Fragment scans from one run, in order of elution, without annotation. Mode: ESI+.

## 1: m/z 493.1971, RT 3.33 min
120.083 133
129.105 162
130.104 120
136.077 149
151.039 120
163.036 103
167.080 134
171.079 201
172.074 143
180.105 141
181.052 107
181.099 133
185.057 241
185.092 114
201.123 158
215.140 142
219.084 108
263.139 484
266.077 108
282.112 179
292.124 116
306.112 124
324.207 104
331.083 999
332.086 315
351.156 260
363.188 117
458.213 108

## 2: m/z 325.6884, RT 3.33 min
103.055 224
120.081 999
129.101 133
136.074 129
139.038 155
140.084 200
141.103 151
151.055 148
152.118 157
165.103 132
177.056 129
180.113 203
182.024 130
182.098 215
185.099 127
187.100 182
191.084 161
208.122 185
210.083 167
217.050 164
223.117 174
226.051 137
241.137 167
254.116 201
268.142 198
269.118 203
279.172 129
296.137 150

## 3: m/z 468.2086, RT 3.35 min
120.083 476
129.103 452
147.082 360
150.085 306
160.082 351
163.092 298
181.052 470
186.089 268
201.126 304
205.101 300
206.081 323
229.155 480
253.158 282
255.145 323
265.161 492
266.155 360
279.136 325
283.166 560
286.142 268
293.158 609
302.095 276
311.165 999
312.167 384
329.173 264
347.183 474
408.197 333
466.150 313
468.202 644

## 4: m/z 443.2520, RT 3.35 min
110.072 138
116.071 135
120.081 117
129.104 132
130.083 145
136.076 99
155.116 114
185.092 999
185.165 215
186.096 114
186.121 151
187.105 115
197.128 94
199.110 105
199.181 362
201.091 123
213.087 234
213.122 142
213.159 163
215.140 158
219.133 106
227.178 194
228.173 95
229.157 99
235.111 101
284.165 122
312.159 133
441.188 99

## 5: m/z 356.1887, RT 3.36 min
91.056 252
95.060 240
116.072 242
120.081 234
126.091 378
136.074 456
138.094 226
140.087 258
141.102 393
149.068 236
152.073 242
155.119 673
156.082 252
166.085 283
175.089 297
177.057 244
183.114 256
184.075 356
200.141 999
201.121 332
214.108 437
232.117 230
239.150 543
274.093 230
296.094 222
296.135 240
299.102 230
325.108 224

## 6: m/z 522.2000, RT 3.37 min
110.071 999
120.081 617
123.043 220
129.102 373
136.077 404
147.077 289
147.116 272
151.083 328
159.081 216
165.059 238
170.139 225
173.103 234
182.063 222
227.068 207
237.166 213
248.153 278
252.135 224
275.085 272
281.126 240
284.155 258
304.125 242
331.137 224
348.114 290
355.197 251
378.130 236
401.156 207
411.210 269
522.199 350

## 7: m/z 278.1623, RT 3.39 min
108.083 141
120.081 161
121.066 88
135.095 72
148.970 79
149.026 166
149.080 113
149.106 126
150.093 73
162.097 96
164.092 73
166.981 72
176.094 482
177.002 108
177.101 231
184.990 76
188.094 83
195.010 89
195.112 100
217.145 331
218.149 164
220.989 75
232.154 170
238.997 94
242.141 112
260.153 508
261.156 152
278.164 999

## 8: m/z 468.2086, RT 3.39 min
110.073 288
120.081 380
129.103 356
136.076 425
137.079 383
143.117 358
145.103 281
147.078 347
161.061 423
165.056 288
173.096 405
201.124 403
213.090 378
215.139 330
220.991 277
223.109 292
229.130 295
253.122 491
253.159 475
255.170 308
265.161 828
280.135 277
283.172 446
293.156 421
311.166 999
312.168 421
347.192 628
404.183 297

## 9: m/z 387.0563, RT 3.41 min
107.051 127
110.070 58
121.066 240
129.105 75
136.077 47
149.061 65
166.980 49
177.004 49
195.011 77
202.981 116
205.022 53
210.076 61
218.995 52
220.991 999
221.995 118
222.995 89
228.092 50
230.986 252
234.972 104
237.007 76
239.002 739
240.006 80
241.001 59
244.122 49
246.097 57
351.034 338
352.034 88
387.056 62

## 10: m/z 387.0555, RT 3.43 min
107.050 119
110.070 61
120.081 40
121.065 162
129.103 53
159.093 49
168.067 45
177.000 79
188.068 45
192.068 44
194.002 42
195.011 88
202.979 113
210.077 48
218.993 69
220.991 999
221.995 103
222.992 81
230.987 239
234.970 53
237.005 54
239.002 546
240.004 92
246.098 65
351.034 332
352.037 85
369.043 45
387.055 52

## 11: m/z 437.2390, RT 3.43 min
98.099 24
110.072 38
120.081 34
121.065 43
129.103 22
136.088 69
149.060 83
164.117 16
166.085 18
176.119 16
182.091 16
183.084 16
186.047 38
187.006 20
187.058 21
197.097 16
204.059 16
205.019 27
220.109 125
221.110 16
223.030 51
235.155 106
241.036 20
293.151 50
294.157 19
295.175 39
332.117 22
437.240 999

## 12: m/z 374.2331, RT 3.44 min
102.056 218
103.057 74
110.072 97
120.083 129
126.089 80
129.067 95
129.102 91
132.103 209
141.065 239
143.125 73
152.107 187
170.115 109
178.135 81
196.146 588
197.129 939
198.129 129
208.097 150
214.156 167
215.141 999
223.157 90
224.146 87
225.123 86
242.155 72
243.136 84
245.187 152
251.148 80
321.072 91
355.234 106

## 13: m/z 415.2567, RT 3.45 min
110.074 251
116.070 231
120.078 488
133.092 267
138.094 600
142.114 235
144.080 281
155.120 289
159.094 255
162.062 249
163.095 244
172.075 289
181.048 276
182.086 256
185.166 246
201.124 999
205.022 240
216.103 296
223.029 313
223.109 258
225.096 255
229.121 240
229.157 394
283.107 278
290.138 397
321.070 319
355.106 285
413.174 367

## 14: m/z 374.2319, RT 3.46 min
102.057 206
103.055 336
110.071 561
120.082 646
122.063 203
130.066 200
132.101 230
136.077 268
140.109 220
141.067 259
164.068 221
178.138 340
186.124 211
196.145 458
197.129 683
214.159 263
215.141 999
216.082 189
223.154 359
229.113 187
243.090 292
245.185 236
252.168 207
269.082 187
321.074 364
327.108 265
372.143 285
372.184 211

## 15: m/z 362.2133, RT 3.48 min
104.054 260
110.076 84
116.072 91
120.083 187
136.075 73
141.104 84
156.106 98
166.062 74
172.116 906
173.120 98
181.050 87
196.078 99
201.125 282
203.122 96
205.056 75
217.137 999
218.084 82
218.140 153
219.162 90
220.994 81
221.135 129
231.173 165
239.077 76
251.093 117
256.088 105
270.083 125
283.110 82
344.165 76

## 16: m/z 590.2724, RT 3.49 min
120.080 241
129.105 193
132.102 188
136.078 138
137.066 115
155.120 139
164.072 112
168.064 106
185.055 217
200.103 128
201.124 999
202.127 155
214.111 109
215.142 171
229.122 169
231.063 283
231.113 148
247.130 360
298.143 152
316.152 322
316.226 106
332.116 154
344.150 238
362.158 587
363.164 148
457.232 109
475.258 147
590.268 259

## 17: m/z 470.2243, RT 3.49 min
120.082 196
129.101 373
136.075 257
139.043 196
147.078 171
157.097 189
159.119 163
161.115 160
180.104 322
181.047 249
191.105 254
199.152 156
201.096 225
215.139 316
217.158 268
229.155 267
244.136 158
271.127 174
293.157 228
295.172 301
307.135 198
331.191 999
332.198 316
347.184 170
409.172 169
434.206 206
452.215 267
453.209 187

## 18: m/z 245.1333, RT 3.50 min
93.074 142
96.080 99
105.072 154
107.087 242
117.070 192
119.047 129
119.086 197
120.058 99
120.089 119
121.101 999
122.103 117
124.075 100
131.088 181
133.068 160
135.120 672
138.130 127
145.102 336
147.084 109
149.097 393
163.113 981
164.116 177
167.107 199
177.050 100
181.127 146
188.074 172
191.110 533
194.118 116
209.045 125

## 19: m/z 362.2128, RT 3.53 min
104.053 262
107.050 273
120.082 718
123.042 262
130.064 325
135.078 390
136.075 301
149.061 356
158.060 251
169.132 277
170.064 329
172.116 916
183.114 358
189.048 253
200.138 264
201.124 506
215.070 240
217.139 999
218.069 273
221.132 292
231.169 371
234.072 288
247.126 288
255.123 266
282.124 275
301.124 251
316.150 279
360.186 820

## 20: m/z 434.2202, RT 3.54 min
95.050 162
107.050 571
110.073 124
116.070 95
120.082 174
123.045 455
129.104 169
136.076 232
142.088 97
152.105 97
155.072 340
164.068 100
183.067 739
184.071 163
185.075 94
187.140 95
188.072 124
193.086 999
194.090 161
212.096 131
216.137 91
252.158 181
255.108 93
260.094 113
283.133 99
293.157 96
315.165 113
434.219 287

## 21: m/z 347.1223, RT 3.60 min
103.053 235
116.079 225
120.080 392
130.064 220
132.102 338
136.077 222
142.122 324
161.058 222
164.072 218
168.068 251
169.135 313
182.079 247
183.073 301
185.068 279
185.173 277
187.146 536
188.071 999
199.094 243
200.069 320
202.048 324
213.067 230
220.103 224
226.085 425
226.115 220
227.084 235
240.095 279
241.130 220
285.150 218

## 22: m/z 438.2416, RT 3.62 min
110.072 86
112.078 67
119.051 77
120.081 178
129.102 75
130.106 84
136.080 83
148.076 999
149.080 129
152.075 66
155.118 91
198.089 61
207.112 62
215.138 97
226.096 69
237.130 61
251.073 69
292.099 67
293.089 82
299.140 76
300.121 75
308.128 65
317.155 86
318.155 74
364.152 70
421.210 256
436.160 76
438.240 422

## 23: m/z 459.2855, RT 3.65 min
110.074 304
116.075 179
120.083 328
129.102 176
136.079 315
146.063 179
149.062 174
153.058 389
167.073 203
169.133 183
172.077 173
179.043 176
180.105 682
182.119 461
187.103 245
188.076 187
201.128 356
215.142 387
223.068 183
229.120 345
229.150 179
231.065 181
246.153 186
253.131 217
259.063 222
289.154 176
331.085 999
457.220 189

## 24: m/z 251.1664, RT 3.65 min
105.069 125
120.080 231
121.102 182
127.044 152
129.103 166
132.067 155
133.080 176
134.094 117
135.051 239
140.004 172
144.085 169
147.093 750
157.055 182
161.057 119
161.110 999
163.035 131
174.017 122
174.080 126
175.062 152
175.085 150
176.095 187
188.077 131
189.055 117
189.100 170
207.114 867
217.097 173
233.070 158
235.111 631

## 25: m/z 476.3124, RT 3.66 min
102.053 309
120.080 406
129.101 341
130.094 275
133.087 472
136.077 478
138.056 311
143.119 351
156.076 358
163.041 411
175.080 358
180.103 326
187.109 271
200.130 345
201.124 999
217.123 320
218.093 277
230.086 347
235.145 292
247.132 506
312.155 286
314.099 337
334.154 296
345.214 275
396.275 275
429.230 286
456.218 275
459.288 315

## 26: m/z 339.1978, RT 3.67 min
110.072 21
120.082 27
123.082 35
124.079 21
126.094 90
127.099 24
136.078 162
137.062 36
137.085 41
138.129 27
150.091 26
151.079 73
152.078 25
154.089 26
163.088 38
164.073 97
165.057 42
166.122 23
181.101 100
182.085 94
194.120 63
196.100 999
197.085 283
198.088 25

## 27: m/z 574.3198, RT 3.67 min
108.046 258
120.083 644
129.104 999
156.014 857
157.018 242
158.010 188
183.119 107
200.144 210
201.126 114
202.130 96
215.143 195
225.175 95
228.131 94
243.139 130
253.166 95
265.158 275
270.197 96
285.026 385
286.025 133
287.020 507
289.021 106
300.128 95
313.241 194
368.200 183
385.227 657
507.265 100
515.784 148
516.282 126

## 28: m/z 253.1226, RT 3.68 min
92.052 60
107.087 68
133.079 107
134.095 58
144.083 65
145.082 58
146.087 87
147.094 999
148.101 122
151.039 58
161.073 94
161.110 933
162.059 72
162.116 200
163.121 62
165.105 109
174.087 72
175.090 280
189.105 248
190.109 63
192.065 74
193.100 125
207.117 759
208.118 74
217.015 62
217.098 197
235.113 987
236.113 105

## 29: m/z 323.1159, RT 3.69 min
108.084 291
122.062 291
123.065 389
136.080 457
138.094 999
148.083 291
150.056 596
151.060 270
156.081 270
163.042 279
163.093 281
164.074 661
166.089 345
168.103 359
175.126 317
180.107 478
181.057 389
207.115 279
215.048 263
217.108 249
232.105 246
233.081 260
244.104 249
245.128 455
261.068 441
275.150 356
307.167 284
323.115 289

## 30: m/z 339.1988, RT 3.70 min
108.083 29
120.083 50
122.062 24
126.094 83
134.105 26
136.078 228
137.062 38
137.084 34
138.089 29
140.109 34
150.094 30
151.079 99
154.088 42
163.090 94
164.074 115
165.057 34
166.127 24
181.101 161
182.083 88
194.121 42
196.101 999
197.085 272
198.085 38
223.112 21
233.088 28
299.144 21

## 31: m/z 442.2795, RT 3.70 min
107.052 188
120.083 51
129.104 75
136.077 62
149.062 85
173.096 78
178.092 53
180.105 65
187.110 125
197.134 54
199.183 83
205.135 217
206.082 71
206.121 999
207.122 81
215.103 102
215.143 52
220.138 62
223.151 61
229.158 67
240.132 53
243.135 93
255.182 52
276.211 101
277.197 189
425.253 105
440.193 50
442.280 201

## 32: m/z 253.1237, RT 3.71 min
119.088 148
121.015 146
133.079 133
134.104 145
135.098 138
145.080 151
146.085 141
147.095 896
149.008 210
150.057 140
161.110 999
162.116 280
163.122 123
164.078 231
165.103 158
166.037 142
167.038 128
177.063 152
178.056 136
189.106 166
190.034 146
194.030 344
206.089 142
207.117 697
208.120 237
209.031 140
235.109 767
236.117 152

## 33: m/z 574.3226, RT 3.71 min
110.074 280
129.103 705
134.081 270
136.074 381
137.064 270
156.014 999
157.018 291
163.048 278
167.078 276
180.107 348
182.083 296
183.119 263
187.114 298
193.092 458
201.128 381
213.132 383
215.141 430
219.157 280
224.136 298
228.134 274
229.161 313
230.153 261
244.093 276
246.194 283
268.099 309
295.107 280
361.195 309
385.227 567

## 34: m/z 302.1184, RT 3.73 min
110.065 54
116.070 47
119.063 111
121.080 48
130.069 39
137.052 45
138.056 187
147.057 53
148.067 160
149.073 999
150.078 53
152.072 260
153.081 203
154.085 72
155.122 52
165.068 205
166.074 73
167.073 62
180.105 60
226.097 38
228.104 36
240.118 41
241.115 46
243.116 86
244.122 51
258.149 41
267.075 39
302.118 108

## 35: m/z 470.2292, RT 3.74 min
110.072 173
120.085 180
129.105 238
131.088 183
132.013 195
134.066 149
136.077 182
149.007 161
159.093 179
159.122 182
167.090 159
169.063 184
197.133 171
203.116 145
237.128 150
240.106 171
295.172 274
313.187 256
331.197 999
332.199 232
381.180 341
382.176 186
406.212 267
434.198 182
452.213 142
453.221 162
454.164 149
470.227 474

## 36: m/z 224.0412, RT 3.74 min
97.085 34
106.074 37
109.016 44
110.061 49
120.004 55
125.084 61
132.082 43
143.091 35
146.007 39
147.016 271
148.023 33
151.011 41
163.045 40
164.019 150
165.027 999
166.029 125
167.019 42
172.100 39
174.022 51
178.035 51
180.104 43
194.067 39
200.135 44
204.096 44
206.027 47
209.019 42
210.047 53
224.041 515

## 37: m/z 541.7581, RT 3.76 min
110.074 173
120.083 131
129.102 138
136.078 122
166.061 142
167.077 137
181.111 261
187.062 139
187.106 143
188.069 115
192.077 250
193.086 119
203.141 132
209.106 999
209.139 114
212.106 322
229.157 178
238.120 275
308.176 321
330.132 120
334.160 134
414.241 145
449.164 114
461.306 200
523.312 118
538.234 481
539.238 204
540.227 160

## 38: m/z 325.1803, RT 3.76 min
110.071 22
122.062 22
124.078 81
126.093 45
136.077 533
137.080 71
138.091 28
164.073 999
165.076 129
166.080 30
182.084 152
183.088 28

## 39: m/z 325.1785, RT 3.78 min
108.081 21
124.077 61
126.092 72
136.077 566
137.065 26
137.079 84
164.072 999
165.075 104
182.083 181
183.086 23

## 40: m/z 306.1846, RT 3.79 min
120.083 112
121.090 104
126.093 53
134.097 40
135.093 36
138.092 205
146.026 33
147.046 43
147.116 32
149.072 82
160.078 33
162.092 57
163.093 34
167.085 42
168.087 55
180.103 999
181.105 122
215.120 33
228.131 45
229.133 36
232.126 36
233.130 54
246.137 56
260.115 91
261.129 51
261.162 43
289.157 105
306.186 85

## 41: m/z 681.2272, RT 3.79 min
132.082 191
143.047 589
150.061 334
159.094 411
160.097 200
164.072 356
182.084 337
185.059 354
187.088 239
229.101 251
231.064 354
256.112 211
257.092 267
265.087 429
268.095 269
274.123 999
291.118 174
302.116 603
303.117 182
337.181 179
355.186 226
362.105 233
380.117 931
381.120 201
401.163 187
417.144 282
678.225 176
681.228 239

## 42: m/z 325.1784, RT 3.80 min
124.077 82
126.093 147
136.077 775
137.061 90
137.078 87
164.072 999
165.002 21
165.073 127
166.078 20
182.083 249
183.083 22
200.094 24
217.124 22

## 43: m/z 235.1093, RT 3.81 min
91.058 72
94.031 58
105.071 64
116.049 144
118.066 425
120.082 145
131.073 97
132.070 120
145.077 287
146.085 194
147.092 689
148.097 67
161.073 74
161.108 232
162.113 59
170.078 56
173.071 429
174.050 56
174.079 141
189.104 205
191.083 999
192.085 219
202.078 89
217.098 479
218.099 56
219.102 61
220.100 58
235.106 136

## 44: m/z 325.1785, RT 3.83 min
108.083 23
110.073 30
122.062 40
124.077 44
126.092 359
127.097 20
136.077 999
137.061 241
138.067 23
138.091 29
150.058 24
154.087 24
164.072 754
165.058 178
166.057 23
166.079 24
168.099 22
180.098 23
182.083 377
183.086 41
200.093 92
217.126 21
237.110 23
249.127 34
250.107 36

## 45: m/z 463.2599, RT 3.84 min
112.113 276
120.081 316
129.103 200
136.077 314
155.119 199
165.055 148
182.084 178
183.114 189
183.152 154
189.093 206
202.124 611
203.128 148
206.078 157
231.102 641
232.108 144
248.130 999
249.133 187
265.156 297
275.140 209
293.152 359
321.147 213
346.181 218
347.165 411
364.191 165
364.227 144
392.226 176
420.216 627
446.232 515

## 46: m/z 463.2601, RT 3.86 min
110.073 185
112.114 255
120.083 380
130.086 231
136.078 247
141.102 189
152.075 149
165.055 304
183.114 253
189.093 258
192.066 160
202.124 630
231.104 664
232.110 156
248.130 999
249.135 159
275.142 348
276.134 150
277.156 154
293.154 252
301.161 174
321.149 234
331.087 195
346.180 223
347.162 397
420.218 601
435.263 149
446.236 387

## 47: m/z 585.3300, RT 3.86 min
110.072 167
129.103 137
136.075 108
137.063 96
167.081 96
180.100 99
200.107 91
201.124 128
209.090 90
216.092 107
225.128 90
228.136 293
229.158 999
231.158 129
239.085 100
243.135 122
244.137 95
248.133 119
263.102 117
275.151 90
279.141 113
303.093 89
303.137 90
321.084 93
328.164 91
336.112 100
376.229 99
583.252 118

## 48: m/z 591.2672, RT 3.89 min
120.081 375
122.031 176
129.102 177
136.081 187
163.042 193
180.103 223
183.113 213
201.120 167
213.120 181
215.141 155
217.139 159
225.109 200
230.083 172
230.121 168
235.111 167
245.076 167
245.131 175
263.141 999
264.144 233
304.116 148
305.106 166
313.124 152
345.122 154
373.170 157
385.157 159
453.190 160
475.170 166
589.258 186

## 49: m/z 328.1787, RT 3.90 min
103.056 172
115.054 151
116.070 169
120.081 999
123.055 172
124.042 144
130.065 159
135.122 173
136.080 235
137.054 146
138.063 144
138.093 188
164.072 198
166.079 318
168.105 156
179.130 191
180.101 163
182.087 154
187.107 170
200.077 150
201.125 267
213.087 189
224.083 162
251.080 165
262.145 169
268.120 146
282.143 235
285.121 162

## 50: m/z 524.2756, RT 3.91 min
110.072 124
116.069 81
120.082 255
129.104 92
136.078 96
162.091 81
169.097 141
173.129 385
174.130 97
180.102 95
183.148 106
187.108 536
188.114 76
191.120 92
192.078 109
201.125 222
203.138 97
207.113 999
208.117 125
209.104 275
235.109 317
296.139 71
298.140 139
304.131 204
322.139 135
322.190 277
323.189 73
363.149 81

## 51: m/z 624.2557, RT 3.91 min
120.081 375
127.087 89
129.102 102
130.064 87
181.050 120
185.056 150
201.125 98
203.066 76
213.130 85
215.141 102
217.101 138
217.140 134
231.061 205
235.109 333
236.109 95
247.132 77
249.077 76
263.107 121
284.126 99
362.161 118
378.130 114
393.973 110
445.192 97
452.107 89
540.009 187
621.322 79
622.033 999
624.251 94

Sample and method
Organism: Homo sapiens
Acquired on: maXis
Study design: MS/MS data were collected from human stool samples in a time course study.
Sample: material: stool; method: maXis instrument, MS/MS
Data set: Human Stool Study from Human Stool
MassIVE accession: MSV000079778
